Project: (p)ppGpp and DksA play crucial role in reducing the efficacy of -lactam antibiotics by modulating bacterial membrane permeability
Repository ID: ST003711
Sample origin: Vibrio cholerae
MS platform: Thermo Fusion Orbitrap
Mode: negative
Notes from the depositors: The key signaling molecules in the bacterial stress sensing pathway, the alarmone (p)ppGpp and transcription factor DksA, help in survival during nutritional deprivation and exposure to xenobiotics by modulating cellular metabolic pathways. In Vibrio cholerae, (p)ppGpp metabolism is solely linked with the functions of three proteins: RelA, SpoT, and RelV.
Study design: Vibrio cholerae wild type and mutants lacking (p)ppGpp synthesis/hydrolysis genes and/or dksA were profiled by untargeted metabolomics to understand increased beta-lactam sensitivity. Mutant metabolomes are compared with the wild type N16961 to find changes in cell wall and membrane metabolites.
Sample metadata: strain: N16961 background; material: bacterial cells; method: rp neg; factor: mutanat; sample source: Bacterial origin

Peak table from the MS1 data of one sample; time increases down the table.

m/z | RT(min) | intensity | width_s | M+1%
192.9288 | 4.24 | 2.7e4 | 44 | -
100.9334 | 4.24 | 2.3e4 | 62 | -
615.1121 | 4.24 | 1.8e4 | 9 | -
349.0267 | 4.24 | 9.5e3 | 11 | -
388.8914 | 4.24 | 7.1e3 | 16 | -
226.9093 | 4.24 | 6.6e3 | 69 | -
142.9961 | 4.24 | 5.8e3 | 143 | -
325.9012 | 4.24 | 5.6e3 | 124 | -
242.8876 | 4.24 | 5.4e3 | 46 | -
190.0370 | 4.24 | 4.8e3 | 12 | -
219.8627 | 4.24 | 4.7e3 | 18 | -
240.9288 | 4.24 | 4.4e3 | 19 | -
514.8936 | 4.24 | 4.3e3 | 18 | -
442.0526 | 4.27 | 2.2e4 | 16 | -
354.1057 | 4.27 | 1.9e4 | 14 | -
599.6468 | 4.27 | 1.9e4 | 7 | -
400.1112 | 4.27 | 8.5e3 | 25 | -
223.8395 | 4.27 | 6.6e3 | 99 | -
208.9360 | 4.27 | 6.3e3 | 27 | -
507.8759 | 4.27 | 5.3e3 | 14 | -
392.8684 | 4.27 | 5.3e3 | 21 | -
181.9174 | 4.27 | 4.9e3 | 16 | -
179.9811 | 4.27 | 4.9e3 | 97 | -
263.9555 | 4.27 | 4.7e3 | 21 | -
259.0226 | 4.27 | 4.1e3 | 18 | -
90.7736 | 4.27 | 3.7e3 | 11 | -
158.8466 | 4.30 | 5.8e3 | 30 | -
791.2594 | 4.30 | 5.4e3 | 7 | -
68.9955 | 4.30 | 4.7e3 | 30 | -
193.0354 | 4.30 | 4.6e3 | 28 | -
94.9948 | 4.30 | 4.6e3 | 81 | -
282.8412 | 4.30 | 4.5e3 | 30 | -
191.9307 | 4.30 | 3.9e3 | 25 | -
261.8134 | 4.30 | 2.9e3 | 16 | -
214.8800 | 4.33 | 3.1e4 | 60 | -
633.1107 | 4.33 | 2.7e4 | 7 | 57
190.0179 | 4.33 | 2.4e4 | 12 | -
628.6366 | 4.33 | 2.0e4 | 7 | 71
614.6382 | 4.33 | 1.9e4 | 5 | -
625.6290 | 4.33 | 1.3e4 | 5 | -
621.1220 | 4.33 | 1.3e4 | 9 | -
607.6429 | 4.33 | 1.1e4 | 7 | 69
828.3255 | 4.33 | 1.1e4 | 9 | -
649.1433 | 4.33 | 8.9e3 | 5 | -
112.0402 | 4.33 | 7.3e3 | 11 | -
644.1015 | 4.33 | 6.6e3 | 12 | -
417.1015 | 4.33 | 6.3e3 | 11 | -
479.8687 | 4.33 | 4.2e3 | 19 | -
160.8437 | 4.33 | 4.1e3 | 65 | -
259.8163 | 4.36 | 2.1e4 | 62 | -
315.8335 | 4.36 | 1.7e4 | 101 | -
317.8305 | 4.36 | 1.3e4 | 110 | -
216.8771 | 4.36 | 1.3e4 | 28 | -
141.8679 | 4.36 | 7.2e3 | 67 | -
256.8221 | 4.36 | 5.8e3 | 58 | -
645.6264 | 4.36 | 5.6e3 | 7 | -
403.1838 | 4.36 | 5.6e3 | 9 | -
258.8191 | 4.36 | 5.3e3 | 50 | -
124.0402 | 4.36 | 5.2e3 | 234 | -
312.0673 | 4.39 | 2.1e4 | 9 | -
478.0559 | 4.39 | 1.9e4 | 7 | -
316.1516 | 4.39 | 1.8e4 | 12 | -
334.0491 | 4.39 | 1.4e4 | 7 | -
158.0458 | 4.39 | 4.5e3 | 39 | -
373.1732 | 4.39 | 4.5e3 | 18 | -
607.6699 | 4.42 | 1.6e4 | 11 | -
584.1741 | 4.45 | 3.2e4 | 11 | 50
308.9943 | 4.45 | 2.4e4 | 7 | -
610.6295 | 4.45 | 1.1e4 | 14 | 58
155.0712 | 4.45 | 5.0e3 | 44 | -
173.1182 | 4.45 | 4.1e3 | 16 | -
346.1622 | 4.48 | 1.5e4 | 11 | -
91.0132 | 4.48 | 1.2e4 | 12 | -
78.9588 | 4.48 | 8.0e3 | 21 | -
201.9061 | 4.48 | 7.7e3 | 44 | -
101.9336 | 4.48 | 4.0e3 | 44 | -
617.2228 | 4.48 | 3.3e3 | 28 | -
233.9308 | 4.51 | 2.5e4 | 117 | -
623.2321 | 4.51 | 7.0e3 | 7 | -
245.8950 | 4.51 | 6.7e3 | 44 | -
459.6476 | 4.51 | 5.5e3 | 14 | -
324.8810 | 4.51 | 5.4e3 | 128 | -
416.8470 | 4.51 | 5.2e3 | 142 | -
330.8993 | 4.51 | 5.0e3 | 35 | -
118.9924 | 4.51 | 4.5e3 | 48 | -
128.8779 | 4.51 | 3.3e3 | 16 | -
212.8846 | 4.51 | 2.8e3 | 9 | -
760.2547 | 4.54 | 2.5e4 | 7 | -
375.8781 | 4.54 | 1.4e4 | 193 | -
330.1673 | 4.54 | 1.2e4 | 5 | -
320.8865 | 4.54 | 6.1e3 | 85 | -
356.8307 | 4.54 | 4.0e3 | 51 | -
306.9243 | 4.54 | 3.1e3 | 12 | -
286.1775 | 4.56 | 2.7e4 | 11 | -
409.0063 | 4.56 | 1.7e4 | 23 | 40
383.0524 | 4.56 | 1.1e4 | 12 | -
470.5633 | 4.56 | 1.1e4 | 9 | -
208.9364 | 4.56 | 7.2e3 | 14 | -
456.8790 | 4.56 | 4.3e3 | 16 | -
240.9030 | 4.56 | 4.0e3 | 28 | -
134.9878 | 4.56 | 3.4e3 | 48 | -
227.9668 | 4.56 | 3.2e3 | 18 | -
461.2256 | 4.59 | 2.5e4 | 5 | -
360.1779 | 4.59 | 1.9e4 | 7 | -
850.3073 | 4.59 | 1.5e4 | 5 | -
316.1880 | 4.59 | 1.4e4 | 7 | -
732.2597 | 4.59 | 1.2e4 | 7 | -
90.9956 | 4.59 | 7.9e3 | 18 | -
421.8835 | 4.59 | 6.7e3 | 28 | -
91.2348 | 4.59 | 6.0e3 | 25 | -
269.8452 | 4.59 | 5.8e3 | 85 | -
159.8785 | 4.59 | 5.4e3 | 74 | -
167.8366 | 4.59 | 4.9e3 | 46 | -
145.9416 | 4.59 | 4.3e3 | 41 | -
343.8673 | 4.59 | 3.7e3 | 14 | -
237.9079 | 4.59 | 3.5e3 | 16 | -
169.0869 | 4.59 | 3.4e3 | 16 | -
243.9472 | 4.59 | 3.2e3 | 14 | -
155.0349 | 4.59 | 3.1e3 | 23 | -
258.9160 | 4.62 | 2.2e4 | 355 | -
134.8647 | 4.62 | 1.9e4 | 188 | -
444.4673 | 4.62 | 6.7e3 | 11 | -
119.9074 | 4.62 | 6.0e3 | 92 | -
142.9750 | 4.62 | 3.5e3 | 21 | -
306.9377 | 4.65 | 1.6e4 | 177 | -
288.1567 | 4.65 | 1.4e4 | 5 | -
315.1677 | 4.65 | 7.3e3 | 14 | -
188.8614 | 4.65 | 3.8e3 | 11 | -
133.0141 | 4.65 | 3.7e3 | 28 | -
459.8846 | 4.65 | 3.5e3 | 16 | -
127.0148 | 4.68 | 1.8e4 | 443 | -
746.2391 | 4.68 | 1.7e4 | 7 | -
663.2271 | 4.68 | 1.6e4 | 9 | -
127.0011 | 4.68 | 5.1e3 | 12 | -
219.8627 | 4.68 | 4.6e3 | 39 | -
211.9146 | 4.68 | 4.3e3 | 27 | -
387.8762 | 4.68 | 2.8e3 | 12 | -
82.9717 | 4.71 | 3.5e4 | 184 | -
602.6716 | 4.71 | 1.5e4 | 11 | 37
232.9351 | 4.71 | 5.6e3 | 131 | -
169.8336 | 4.71 | 4.8e3 | 53 | -
174.8289 | 4.71 | 4.6e3 | 39 | -
357.8731 | 4.71 | 3.7e3 | 32 | -
193.0354 | 4.71 | 3.7e3 | 12 | -
151.0399 | 4.71 | 3.1e3 | 16 | -
130.9440 | 4.74 | 2.3e4 | 67 | -
104.9537 | 4.74 | 2.1e4 | 76 | -
150.9827 | 4.74 | 1.3e4 | 129 | -
507.8761 | 4.74 | 4.7e3 | 48 | -
320.8645 | 4.74 | 4.5e3 | 53 | -
269.8380 | 4.74 | 3.9e3 | 35 | -
528.8434 | 4.74 | 3.5e3 | 25 | -
283.9133 | 4.74 | 3.1e3 | 12 | -
261.8512 | 4.74 | 2.8e3 | 11 | -
633.2165 | 4.77 | 2.3e4 | 7 | -
335.8911 | 4.77 | 1.7e4 | 165 | -
194.9243 | 4.77 | 1.4e4 | 106 | -
144.9432 | 4.77 | 5.0e3 | 172 | -
161.8497 | 4.77 | 4.5e3 | 25 | -
424.8181 | 4.77 | 4.5e3 | 35 | -
285.0006 | 4.77 | 4.2e3 | 7 | -
276.9240 | 4.77 | 3.9e3 | 27 | -
282.8414 | 4.77 | 3.7e3 | 19 | -
161.8756 | 4.77 | 3.5e3 | 7 | -
535.0848 | 4.80 | 2.4e4 | 18 | 38
208.9362 | 4.80 | 6.4e3 | 11 | -
173.5501 | 4.80 | 6.3e3 | 25 | -
562.0413 | 4.80 | 5.4e3 | 30 | -
253.8269 | 4.80 | 5.2e3 | 69 | -
375.8438 | 4.80 | 4.2e3 | 18 | -
143.8650 | 4.80 | 4.0e3 | 25 | -
588.6902 | 4.80 | 4.0e3 | 14 | -
217.8501 | 4.80 | 3.2e3 | 18 | -
547.8567 | 4.80 | 3.0e3 | 14 | -
561.5404 | 4.83 | 1.7e4 | 9 | -
324.9428 | 4.83 | 5.1e3 | 110 | -
340.8996 | 4.83 | 3.5e3 | 23 | -
85.0293 | 4.83 | 3.5e3 | 30 | -
127.0763 | 4.83 | 3.3e3 | 19 | -
401.8525 | 4.83 | 3.3e3 | 16 | -
148.9389 | 4.83 | 2.9e3 | 11 | -
302.1724 | 4.86 | 8.3e3 | 21 | -
349.9123 | 4.86 | 4.1e3 | 41 | -
323.9004 | 4.86 | 4.0e3 | 25 | -
222.9494 | 4.86 | 3.4e3 | 21 | -
187.1088 | 4.89 | 2.9e4 | 7 | -
192.9288 | 4.89 | 2.7e4 | 144 | -
276.0550 | 4.89 | 1.6e4 | 5 | -
150.9468 | 4.89 | 3.4e3 | 16 | -
174.8285 | 4.92 | 6.4e3 | 9 | -
149.0242 | 4.92 | 5.4e3 | 50 | -
199.0976 | 4.92 | 4.1e3 | 11 | -
191.0137 | 4.92 | 3.8e3 | 41 | -
187.9418 | 4.95 | 1.6e4 | 316 | -
90.9930 | 4.95 | 1.6e4 | 23 | -
208.9363 | 4.95 | 7.9e3 | 11 | -
172.8320 | 4.95 | 5.5e3 | 18 | -
199.8869 | 4.95 | 5.0e3 | 62 | -
653.2114 | 4.95 | 4.8e3 | 11 | -
403.8788 | 4.95 | 4.7e3 | 14 | -
262.9119 | 4.95 | 4.0e3 | 48 | -
88.9879 | 4.95 | 4.0e3 | 14 | -
303.8963 | 4.95 | 3.3e3 | 11 | -
245.1144 | 4.98 | 1.5e4 | 9 | -
136.8630 | 4.98 | 8.9e3 | 41 | -
388.8914 | 4.98 | 6.1e3 | 131 | -
316.8747 | 4.98 | 5.4e3 | 41 | -
235.9087 | 4.98 | 3.6e3 | 21 | -
440.8895 | 4.98 | 3.3e3 | 12 | -
393.8941 | 4.98 | 3.2e3 | 14 | -
121.0293 | 5.01 | 2.4e4 | 274 | -
231.0446 | 5.01 | 1.8e4 | 7 | -
185.0567 | 5.01 | 9.4e3 | 7 | -
209.9190 | 5.01 | 8.2e3 | 243 | -
163.9287 | 5.01 | 6.5e3 | 96 | -
192.9589 | 5.01 | 5.3e3 | 74 | -
74.0245 | 5.01 | 4.7e3 | 14 | -
123.0198 | 5.01 | 4.0e3 | 16 | -
139.0035 | 5.01 | 3.3e3 | 16 | -
191.9310 | 5.01 | 3.2e3 | 12 | -
146.9327 | 5.01 | 2.7e3 | 28 | -
201.0768 | 5.01 | 2.6e3 | 14 | -
203.0562 | 5.01 | 2.6e3 | 9 | -
316.1516 | 5.04 | 2.4e4 | 11 | -
330.1673 | 5.04 | 1.5e4 | 11 | -
298.1775 | 5.04 | 8.2e3 | 11 | -
100.0038 | 5.04 | 6.4e3 | 204 | -
259.0226 | 5.04 | 3.9e3 | 53 | -
267.0099 | 5.04 | 3.7e3 | 12 | -
412.8990 | 5.04 | 3.4e3 | 30 | -
334.9974 | 5.04 | 3.2e3 | 9 | -
189.8706 | 5.04 | 3.0e3 | 11 | -
358.1986 | 5.07 | 1.5e4 | 5 | -
320.9039 | 5.07 | 5.0e3 | 115 | -
307.8959 | 5.07 | 4.0e3 | 42 | -
208.9318 | 5.07 | 3.4e3 | 14 | -
508.8767 | 5.07 | 2.9e3 | 21 | -
454.0316 | 5.10 | 2.3e4 | 9 | -
171.1026 | 5.10 | 5.9e3 | 381 | -
98.9557 | 5.10 | 4.5e3 | 23 | -
599.8717 | 5.10 | 3.2e3 | 16 | -
263.9555 | 5.10 | 3.1e3 | 32 | -
83.0500 | 5.10 | 2.6e3 | 14 | -
460.0701 | 5.12 | 3.5e4 | 5 | -
323.0887 | 5.12 | 7.2e3 | 7 | -
334.8806 | 5.12 | 4.4e3 | 57 | -
365.8836 | 5.12 | 4.4e3 | 58 | -
145.9416 | 5.12 | 3.8e3 | 16 | -
229.1559 | 5.15 | 3.0e4 | 5 | -
171.0121 | 5.15 | 2.8e4 | 5 | -
532.2627 | 5.15 | 2.4e4 | 7 | -
91.0134 | 5.15 | 9.6e3 | 18 | -
580.2465 | 5.15 | 6.4e3 | 7 | -
388.8741 | 5.15 | 4.4e3 | 35 | -
90.9925 | 5.18 | 1.5e4 | 19 | -
289.8857 | 5.18 | 8.6e3 | 96 | -
295.1277 | 5.18 | 5.3e3 | 14 | -
439.5868 | 5.18 | 3.8e3 | 11 | -
174.8284 | 5.18 | 3.8e3 | 23 | -
112.0232 | 5.18 | 3.2e3 | 39 | -
155.0712 | 5.21 | 6.2e3 | 124 | -
281.8539 | 5.21 | 4.1e3 | 30 | -
361.8723 | 5.21 | 3.8e3 | 71 | -
200.0632 | 5.21 | 3.5e3 | 19 | -
365.8493 | 5.21 | 3.4e3 | 30 | -
113.9260 | 5.21 | 3.3e3 | 12 | -
528.8430 | 5.21 | 3.2e3 | 11 | -
128.9594 | 5.24 | 2.5e4 | 106 | -
403.8786 | 5.24 | 3.8e3 | 18 | -
377.0056 | 5.24 | 3.5e3 | 14 | -
218.9887 | 5.24 | 3.4e3 | 19 | -
300.1931 | 5.27 | 2.6e4 | 5 | -
117.0556 | 5.27 | 2.2e4 | 53 | -
750.2105 | 5.27 | 2.0e4 | 7 | -
91.0142 | 5.27 | 1.8e4 | 35 | -
783.3168 | 5.27 | 1.6e4 | 12 | 74
136.8629 | 5.27 | 9.2e3 | 11 | -
431.2152 | 5.27 | 9.0e3 | 14 | -
222.9501 | 5.27 | 5.7e3 | 39 | -
196.9439 | 5.27 | 5.3e3 | 48 | -
159.9862 | 5.27 | 4.5e3 | 9 | -
158.0458 | 5.27 | 3.5e3 | 30 | -
772.1932 | 5.30 | 9.1e3 | 7 | -
90.7730 | 5.30 | 6.4e3 | 94 | -
403.5559 | 5.30 | 5.7e3 | 41 | -
306.9244 | 5.30 | 5.0e3 | 144 | -
249.9640 | 5.30 | 4.8e3 | 65 | -
250.1451 | 5.30 | 3.7e3 | 23 | -
176.9603 | 5.30 | 3.5e3 | 18 | -
213.9152 | 5.30 | 3.4e3 | 21 | -
285.0005 | 5.30 | 3.3e3 | 23 | -
181.9471 | 5.30 | 3.0e3 | 14 | -
151.0399 | 5.30 | 2.7e3 | 19 | -
920.3751 | 5.33 | 2.3e4 | 7 | -
276.0549 | 5.33 | 1.4e4 | 7 | -
424.8182 | 5.33 | 4.0e3 | 32 | -
297.9009 | 5.33 | 3.5e3 | 37 | -
323.9005 | 5.33 | 3.2e3 | 14 | -
343.8673 | 5.33 | 2.9e3 | 11 | -
146.9442 | 5.33 | 2.9e3 | 16 | -
116.0351 | 5.36 | 3.0e4 | 331 | -
91.0146 | 5.36 | 1.3e4 | 5 | -
384.0422 | 5.36 | 5.7e3 | 25 | -
174.8288 | 5.36 | 4.8e3 | 18 | -
475.8375 | 5.36 | 4.4e3 | 60 | -
88.0120 | 5.36 | 3.9e3 | 43 | -
130.9789 | 5.36 | 3.7e3 | 14 | -
303.8962 | 5.36 | 3.3e3 | 7 | -
102.9334 | 5.36 | 3.3e3 | 34 | -
131.9799 | 5.36 | 3.0e3 | 16 | -
342.9476 | 5.36 | 2.7e3 | 12 | -
292.1305 | 5.39 | 7.9e3 | 11 | -
192.9934 | 5.39 | 7.5e3 | 193 | -
193.9520 | 5.39 | 4.3e3 | 96 | -
884.8563 | 5.39 | 3.9e3 | 14 | -
169.0870 | 5.39 | 3.7e3 | 16 | -
180.8996 | 5.42 | 1.5e4 | 328 | -
365.8887 | 5.42 | 5.3e3 | 25 | -
344.9114 | 5.42 | 3.9e3 | 12 | -
367.0521 | 5.42 | 3.7e3 | 20 | -
134.0471 | 5.45 | 3.1e4 | 30 | -
229.1558 | 5.45 | 2.9e4 | 5 | -
227.1038 | 5.45 | 1.3e4 | 7 | -
262.9119 | 5.45 | 4.6e3 | 20 | -
124.0402 | 5.45 | 4.3e3 | 35 | -
408.8871 | 5.45 | 3.7e3 | 12 | -
234.9119 | 5.45 | 3.5e3 | 11 | -
548.8741 | 5.45 | 3.4e3 | 18 | -
150.9986 | 5.45 | 3.3e3 | 11 | -
215.1289 | 5.45 | 2.5e3 | 18 | -
90.9940 | 5.48 | 9.7e3 | 20 | -
196.0107 | 5.48 | 4.8e3 | 27 | -
240.9028 | 5.48 | 3.9e3 | 12 | -
137.8989 | 5.48 | 3.7e3 | 16 | -
298.8876 | 5.48 | 3.7e3 | 25 | -
267.0100 | 5.48 | 3.3e3 | 18 | -
219.8627 | 5.48 | 2.9e3 | 21 | -
289.8904 | 5.48 | 2.9e3 | 16 | -
181.0506 | 5.51 | 3.4e4 | 5 | -
132.8677 | 5.51 | 3.0e4 | 144 | -
112.9990 | 5.51 | 1.7e4 | 25 | -
238.9371 | 5.51 | 6.4e3 | 163 | -
103.0035 | 5.51 | 5.5e3 | 165 | -
207.9761 | 5.51 | 4.8e3 | 94 | -
468.8971 | 5.51 | 4.3e3 | 20 | -
748.1951 | 5.54 | 2.3e4 | 9 | 24
103.0399 | 5.54 | 1.3e4 | 471 | -
770.1774 | 5.54 | 9.4e3 | 9 | -
195.8552 | 5.54 | 8.0e3 | 122 | -
372.9019 | 5.54 | 3.9e3 | 27 | -
554.8911 | 5.54 | 3.8e3 | 28 | -
149.0030 | 5.54 | 3.3e3 | 19 | -
474.1732 | 5.57 | 2.5e4 | 5 | -
558.0548 | 5.57 | 1.5e4 | 7 | -
316.1516 | 5.57 | 1.1e4 | 5 | -
136.8629 | 5.57 | 8.9e3 | 21 | -
197.8522 | 5.57 | 6.5e3 | 28 | -
221.9029 | 5.57 | 6.1e3 | 126 | -
598.8542 | 5.57 | 4.9e3 | 39 | -
191.9315 | 5.57 | 3.9e3 | 25 | -
145.9415 | 5.57 | 3.2e3 | 9 | -
161.8497 | 5.57 | 3.1e3 | 12 | -
88.0038 | 5.60 | 1.2e4 | 377 | -
114.9897 | 5.60 | 8.8e3 | 129 | -
122.8940 | 5.60 | 4.5e3 | 12 | -
222.9499 | 5.60 | 4.2e3 | 28 | -
456.8788 | 5.60 | 3.6e3 | 18 | -
235.9087 | 5.60 | 3.4e3 | 19 | -
241.8993 | 5.60 | 3.3e3 | 12 | -
158.0458 | 5.60 | 3.1e3 | 11 | -
818.8351 | 5.63 | 2.5e4 | 9 | 91
172.0073 | 5.63 | 1.1e4 | 11 | -
196.0050 | 5.63 | 1.1e4 | 11 | -
191.0137 | 5.63 | 5.0e3 | 34 | -
76.0119 | 5.63 | 4.2e3 | 21 | -
254.9899 | 5.63 | 3.9e3 | 18 | -
297.0165 | 5.66 | 1.0e4 | 5 | -
330.1673 | 5.66 | 8.1e3 | 12 | -
269.8452 | 5.66 | 4.6e3 | 43 | -
187.8735 | 5.66 | 4.1e3 | 21 | -
133.0141 | 5.66 | 4.1e3 | 89 | -
235.8582 | 5.66 | 3.4e3 | 14 | -
188.9980 | 5.66 | 3.1e3 | 16 | -
211.9145 | 5.66 | 3.0e3 | 20 | -
159.9818 | 5.66 | 2.7e3 | 11 | -
90.9954 | 5.69 | 1.2e4 | 60 | -
167.8366 | 5.69 | 4.7e3 | 18 | -
436.8773 | 5.69 | 4.7e3 | 39 | -
330.8994 | 5.69 | 4.0e3 | 12 | -
357.8730 | 5.69 | 3.7e3 | 20 | -
525.1283 | 5.69 | 3.1e3 | 14 | -
100.9334 | 5.72 | 2.9e4 | 122 | -
140.9860 | 5.72 | 1.7e4 | 305 | -
360.1778 | 5.72 | 1.2e4 | 7 | -
148.9187 | 5.72 | 8.4e3 | 108 | -
172.8320 | 5.72 | 5.0e3 | 170 | -
565.0483 | 5.72 | 3.3e3 | 28 | -
134.0470 | 5.75 | 2.8e4 | 16 | -
172.8301 | 5.75 | 1.1e4 | 262 | -
211.9181 | 5.75 | 9.7e3 | 245 | -
